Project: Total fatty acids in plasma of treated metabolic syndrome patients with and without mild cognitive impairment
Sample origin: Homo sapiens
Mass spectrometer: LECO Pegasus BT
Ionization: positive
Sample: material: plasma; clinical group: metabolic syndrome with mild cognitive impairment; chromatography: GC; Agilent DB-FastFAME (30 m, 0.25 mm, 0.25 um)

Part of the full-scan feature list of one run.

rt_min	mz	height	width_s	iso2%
4.13	74.0	2.6e5	78	-
6.44	74.0	1.7e3	156	-
8.37	74.0	8.0e3	115	-
10.40	74.0	2.3e5	24	-
13.26	74.0	4.5e4	16	-
18.90	79.1	1.6e4	35	-
